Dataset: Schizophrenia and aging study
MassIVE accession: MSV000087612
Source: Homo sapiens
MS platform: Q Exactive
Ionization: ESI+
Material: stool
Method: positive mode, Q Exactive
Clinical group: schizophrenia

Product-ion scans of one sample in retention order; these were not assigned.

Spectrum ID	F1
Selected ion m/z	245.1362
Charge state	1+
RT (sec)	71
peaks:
245.1360 : 1.000 / 164.9991 : 0.045 / 156.9507 : 0.040 / 124.0870 : 0.110
123.0802 : 0.050 / 108.9887 : 0.037 / 97.9952 : 0.037 / 88.0758 : 0.053
75.0201 : 0.044 / 72.0811 : 0.057 / 59.9152 : 0.034

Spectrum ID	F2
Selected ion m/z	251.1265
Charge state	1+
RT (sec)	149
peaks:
251.1255 : 1.000 / 233.1165 : 0.052 / 215.1278 : 0.087 / 163.1117 : 0.037
149.0601 : 0.054 / 139.1716 : 0.031 / 123.0806 : 0.057 / 109.0648 : 0.037
107.0495 : 0.041 / 103.1244 : 0.037 / 97.0651 : 0.043 / 95.0855 : 0.121
91.8896 : 0.060 / 91.8872 : 0.042 / 87.0440 : 0.035 / 86.0965 : 0.051

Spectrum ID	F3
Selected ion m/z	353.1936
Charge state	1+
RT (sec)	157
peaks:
353.1934 : 1.000 / 279.6970 : 0.028 / 275.0182 : 0.027 / 273.2421 : 0.031
251.9300 : 0.033 / 241.0150 : 0.029 / 179.0351 : 0.027 / 161.0743 : 0.035
150.0553 : 0.034 / 137.0600 : 0.038 / 120.0810 : 0.058 / 116.9363 : 0.030
113.0709 : 0.060 / 92.9335 : 0.029 / 86.0965 : 0.052 / 84.0809 : 0.033
70.0654 : 0.082 / 53.9296 : 0.023 / 53.0243 : 0.021

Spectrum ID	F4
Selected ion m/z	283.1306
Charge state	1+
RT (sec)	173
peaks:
283.1306 : 1.000 / 265.1422 : 0.246 / 249.1125 : 0.103 / 247.1330 : 0.170
223.1327 : 0.141 / 193.1669 : 0.096 / 161.0962 : 0.094 / 151.0751 : 0.149
149.0962 : 0.154 / 149.0596 : 0.095 / 137.0967 : 0.094 / 135.0802 : 0.109
133.0863 : 0.115 / 125.0964 : 0.099 / 123.0805 : 0.141 / 111.0804 : 0.094
109.1011 : 0.094 / 107.0855 : 0.177 / 99.0440 : 0.278 / 97.0647 : 0.168
95.0856 : 0.104 / 95.0490 : 0.116 / 93.0701 : 0.107 / 89.0596 : 0.104
86.0965 : 0.134 / 85.0650 : 0.120 / 81.0699 : 0.151 / 70.0654 : 0.253

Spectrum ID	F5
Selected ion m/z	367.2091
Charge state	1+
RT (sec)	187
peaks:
367.2087 : 1.000 / 349.1989 : 0.074 / 336.0712 : 0.039 / 241.8593 : 0.043
233.0758 : 0.039 / 221.9153 : 0.035 / 137.0811 : 0.074 / 123.0810 : 0.035
113.0960 : 0.053 / 111.0561 : 0.034 / 101.0598 : 0.033 / 100.1306 : 0.031
90.9767 : 0.050 / 86.0965 : 0.045 / 84.1110 : 0.030 / 53.0236 : 0.024

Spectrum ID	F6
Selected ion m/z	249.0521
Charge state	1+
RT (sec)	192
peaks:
249.0524 : 1.000 / 230.8869 : 0.369 / 226.9230 : 0.327 / 196.2301 : 0.339
194.7922 : 0.349 / 193.1648 : 0.342 / 159.0804 : 0.657 / 125.0905 : 0.321
124.0874 : 0.605 / 118.9081 : 0.327 / 109.1011 : 0.387 / 107.0858 : 0.496
97.0647 : 0.380 / 95.0857 : 0.346 / 63.0396 : 0.271 / 59.0496 : 0.354
53.9493 : 0.249 / 52.0487 : 0.234

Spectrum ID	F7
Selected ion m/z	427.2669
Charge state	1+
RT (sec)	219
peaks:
427.2663 : 1.000 / 413.7223 : 0.021 / 405.0666 : 0.017 / 384.6951 : 0.021
277.1782 : 0.020 / 186.9126 : 0.019 / 164.9203 : 0.025 / 146.9154 : 0.018
141.0260 : 0.018 / 124.8496 : 0.018 / 97.0647 : 0.022 / 91.8886 : 0.021
91.0543 : 0.016 / 86.0968 : 0.017 / 62.0835 : 0.015 / 59.9854 : 0.014
59.0495 : 0.033 / 55.0084 : 0.013

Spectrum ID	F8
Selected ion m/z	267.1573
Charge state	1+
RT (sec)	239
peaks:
267.1568 : 1.000 / 257.9109 : 0.065 / 250.1786 : 0.154 / 249.1491 : 0.074
231.1738 : 0.062 / 188.8421 : 0.067 / 166.8398 : 0.067 / 147.1172 : 0.110
124.8938 : 0.076 / 123.0420 : 0.089 / 121.1015 : 0.107 / 108.0808 : 0.086
107.0857 : 0.063 / 97.0649 : 0.069 / 95.0856 : 0.089 / 93.0699 : 0.071
91.8893 : 0.167 / 80.9481 : 0.100 / 71.0496 : 0.104 / 55.9123 : 0.048

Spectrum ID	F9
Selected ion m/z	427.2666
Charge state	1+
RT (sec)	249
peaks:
427.2667 : 1.000 / 364.8042 : 0.076 / 192.0335 : 0.067 / 165.1273 : 0.080
156.9486 : 0.061 / 153.1228 : 0.082 / 139.1122 : 0.075 / 125.0966 : 0.078
89.0597 : 0.106 / 81.0701 : 0.082 / 60.9586 : 0.052

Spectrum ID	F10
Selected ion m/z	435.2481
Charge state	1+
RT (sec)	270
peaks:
435.2475 : 1.000 / 378.1155 : 0.069 / 288.9241 : 0.077 / 254.8994 : 0.096
245.0929 : 0.062 / 229.1437 : 0.062 / 164.9203 : 0.067 / 147.0440 : 0.069
105.9720 : 0.055 / 102.0000 : 0.063 / 97.0647 : 0.067 / 90.9766 : 0.131
89.0597 : 0.128 / 83.0855 : 0.056 / 78.9727 : 0.073 / 69.0702 : 0.133
61.8995 : 0.060

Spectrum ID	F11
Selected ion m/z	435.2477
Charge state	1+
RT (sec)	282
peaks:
435.2483 : 1.000 / 294.2595 : 0.067 / 220.9345 : 0.083 / 158.1397 : 0.078
149.0237 : 0.069 / 115.0537 : 0.076 / 90.9766 : 0.124 / 89.0596 : 0.090
83.9157 : 0.062

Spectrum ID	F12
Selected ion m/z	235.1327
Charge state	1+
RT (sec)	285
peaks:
235.1327 : 1.000 / 231.2383 : 0.059 / 193.8894 : 0.058 / 193.0871 : 0.076
179.1067 : 0.069 / 179.0706 : 0.075 / 172.9776 : 0.136 / 161.0597 : 0.059
151.0756 : 0.064 / 139.8601 : 0.048 / 137.0967 : 0.057 / 132.9874 : 0.047
124.0872 : 0.053 / 121.1013 : 0.064 / 109.1013 : 0.077 / 95.0856 : 0.047
90.9766 : 0.147 / 86.0964 : 0.059 / 80.9479 : 0.079 / 68.0852 : 0.049
57.0702 : 0.062

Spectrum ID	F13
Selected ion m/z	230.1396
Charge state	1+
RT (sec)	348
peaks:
230.1399 : 1.000 / 212.1645 : 0.126 / 195.1386 : 0.073 / 184.8893 : 0.069
168.1901 : 0.046 / 165.9633 : 0.048 / 148.0873 : 0.087 / 105.0928 : 0.041
97.9049 : 0.044 / 96.9899 : 0.042 / 91.8880 : 0.151 / 83.0858 : 0.053
79.9437 : 0.047 / 67.0355 : 0.042 / 58.0655 : 0.039

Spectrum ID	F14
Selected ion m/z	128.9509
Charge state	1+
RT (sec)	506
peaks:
113.9638 : 0.604 / 112.9668 : 0.029 / 111.9684 : 0.037 / 96.0093 : 0.070
88.9526 : 0.038 / 87.0041 : 1.000 / 86.0064 : 0.069 / 77.9989 : 0.157

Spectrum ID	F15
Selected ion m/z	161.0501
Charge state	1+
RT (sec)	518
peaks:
161.0501 : 0.238 / 150.9802 : 0.069 / 146.9614 : 0.065 / 144.0656 : 0.043
140.0300 : 0.209 / 139.9824 : 0.481 / 139.0299 : 0.162 / 138.9862 : 0.064
138.0345 : 1.000 / 137.9872 : 0.044 / 132.9701 : 0.213 / 131.9744 : 0.134
128.9510 : 0.168 / 120.0238 : 0.116 / 117.9798 : 0.119 / 116.9719 : 0.096
116.9664 : 0.147 / 114.9674 : 0.054 / 114.9640 : 0.057 / 114.9565 : 0.073
113.9639 : 0.159 / 107.9504 : 0.042 / 102.9705 : 0.064 / 90.9477 : 0.064
84.9598 : 0.288 / 80.9452 : 0.058 / 72.9374 : 0.043 / 55.9349 : 0.110
